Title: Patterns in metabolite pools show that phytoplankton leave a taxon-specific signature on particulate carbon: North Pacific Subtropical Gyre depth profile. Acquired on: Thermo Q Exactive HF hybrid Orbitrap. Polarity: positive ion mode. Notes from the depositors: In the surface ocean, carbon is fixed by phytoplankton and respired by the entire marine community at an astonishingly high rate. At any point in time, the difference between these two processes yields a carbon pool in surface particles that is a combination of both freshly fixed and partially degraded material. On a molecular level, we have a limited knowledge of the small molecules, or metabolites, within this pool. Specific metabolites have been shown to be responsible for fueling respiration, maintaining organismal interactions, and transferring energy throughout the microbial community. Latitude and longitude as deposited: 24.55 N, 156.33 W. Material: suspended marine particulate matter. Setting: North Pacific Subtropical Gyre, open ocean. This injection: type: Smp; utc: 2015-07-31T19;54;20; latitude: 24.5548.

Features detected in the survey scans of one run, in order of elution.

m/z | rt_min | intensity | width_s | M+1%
504.311 | 11.80 | 7.1e4 | 6 | -
111.021 | 11.87 | 2.7e5 | 94 | -
156.991 | 11.88 | 8.7e4 | 3 | -
169.141 | 11.89 | 1.3e5 | 282 | 8
425.288 | 11.90 | 3.0e5 | 3 | 27
420.332 | 11.90 | 1.6e5 | 3 | 22
409.314 | 11.90 | 4.4e5 | 3 | 25
403.306 | 11.90 | 9.7e4 | 3 | 30
215.980 | 11.92 | 2.0e5 | 377 | -
181.015 | 11.92 | 6.5e4 | 505 | -
95.050 | 11.94 | 8.0e4 | 34 | -
321.243 | 11.94 | 6.1e4 | 6 | 26
270.316 | 11.96 | 6.4e4 | 4 | 20
130.534 | 11.98 | 7.3e5 | 399 | -
215.090 | 11.99 | 8.8e4 | 326 | -
216.096 | 11.99 | 5.8e4 | 7 | -
156.991 | 12.01 | 9.2e4 | 3 | -
156.991 | 12.05 | 9.2e4 | 4 | -
548.391 | 12.08 | 7.8e4 | 5 | -
94.547 | 12.08 | 7.6e4 | 298 | -
156.991 | 12.10 | 8.7e4 | 4 | -
593.367 | 12.13 | 7.1e4 | 5 | 37
604.385 | 12.13 | 5.4e4 | 5 | -
722.521 | 12.16 | 9.9e4 | 11 | 56
312.677 | 12.18 | 6.9e4 | 313 | -
123.046 | 12.23 | 6.7e4 | 3 | -
577.412 | 12.25 | 9.2e4 | 5 | 56
123.046 | 12.25 | 7.3e4 | 15 | -
271.275 | 12.28 | 3.5e5 | 3 | 15
156.991 | 12.30 | 8.7e4 | 12 | -
95.044 | 12.35 | 1.6e5 | 393 | -
156.991 | 12.37 | 8.6e4 | 2 | -
284.295 | 12.38 | 9.5e4 | 4 | 21
156.991 | 12.40 | 7.7e4 | 2 | -
606.433 | 12.40 | 9.3e4 | 4 | 76
156.991 | 12.44 | 8.0e4 | 8 | -
635.454 | 12.54 | 1.1e5 | 4 | 69
94.546 | 12.55 | 1.2e5 | 300 | -
123.046 | 12.55 | 6.4e4 | 6 | -
554.177 | 12.55 | 5.2e4 | 3 | 39
156.991 | 12.56 | 7.5e4 | 2 | -
213.983 | 12.63 | 6.3e5 | 417 | -
156.991 | 12.63 | 7.5e4 | 4 | -
664.475 | 12.68 | 8.7e4 | 5 | 31
123.046 | 12.69 | 6.2e4 | 12 | -
664.976 | 12.70 | 5.7e4 | 5 | -
156.991 | 12.71 | 7.1e4 | 2 | -
384.348 | 12.73 | 2.0e5 | 3 | 25
338.342 | 12.73 | 1.4e5 | 3 | 21
156.991 | 12.73 | 8.3e4 | 2 | -
123.046 | 12.79 | 5.5e4 | 6 | -
693.496 | 12.82 | 9.3e4 | 4 | 79
156.991 | 12.88 | 7.3e4 | 9 | -
131.534 | 12.90 | 2.9e5 | 493 | -
722.517 | 12.94 | 8.4e4 | 5 | 85
123.046 | 12.94 | 5.6e4 | 9 | -
371.316 | 12.95 | 7.7e4 | 3 | 27
123.046 | 13.04 | 5.4e4 | 4 | -
751.538 | 13.06 | 9.4e4 | 5 | 65
123.046 | 13.13 | 5.1e4 | 6 | -
628.196 | 13.16 | 5.1e4 | 3 | 52
780.558 | 13.18 | 7.2e4 | 5 | 78
156.991 | 13.18 | 6.4e4 | 7 | -
111.021 | 13.27 | 2.0e5 | 18 | -
809.579 | 13.29 | 5.9e4 | 5 | 106
156.991 | 13.33 | 6.2e4 | 6 | -
123.046 | 13.34 | 5.0e4 | 5 | -
205.017 | 13.35 | 1.6e5 | 293 | -
838.600 | 13.38 | 5.3e4 | 5 | 93
156.991 | 13.38 | 5.6e4 | 3 | -
156.991 | 13.45 | 6.1e4 | 41 | -
151.035 | 13.48 | 2.5e5 | 438 | -
111.021 | 13.53 | 1.9e5 | 1 | -
111.021 | 13.58 | 2.0e5 | 7 | -
453.422 | 13.60 | 1.4e5 | 3 | 32
434.405 | 13.60 | 8.7e4 | 3 | -
111.021 | 13.66 | 1.6e5 | 3 | -
702.214 | 13.70 | 5.0e4 | 3 | 59
111.021 | 13.82 | 1.7e5 | 9 | -
111.021 | 13.88 | 1.8e5 | 4 | -
531.409 | 13.89 | 9.4e4 | 3 | 33
111.021 | 14.00 | 1.7e5 | 11 | -
111.021 | 14.09 | 1.6e5 | 3 | -
368.425 | 14.10 | 1.4e5 | 6 | 26
192.062 | 14.16 | 9.6e4 | 386 | -
171.129 | 14.18 | 5.4e4 | 3 | -
453.421 | 14.19 | 4.9e5 | 3 | 33
434.405 | 14.19 | 2.0e5 | 3 | -
111.021 | 14.19 | 1.7e5 | 8 | -
432.392 | 14.19 | 8.9e4 | 3 | 25
536.166 | 14.30 | 7.2e4 | 4 | 37
111.021 | 14.33 | 1.5e5 | 7 | -
216.096 | 14.42 | 5.1e4 | 7 | -
543.544 | 14.43 | 1.1e5 | 5 | 42
537.536 | 14.44 | 7.0e5 | 5 | 34
559.518 | 14.44 | 7.5e4 | 5 | 38
95.061 | 14.44 | 5.1e4 | 448 | -
582.594 | 14.45 | 6.5e4 | 5 | -
111.021 | 14.47 | 1.6e5 | 8 | -
111.021 | 14.54 | 1.3e5 | 2 | -
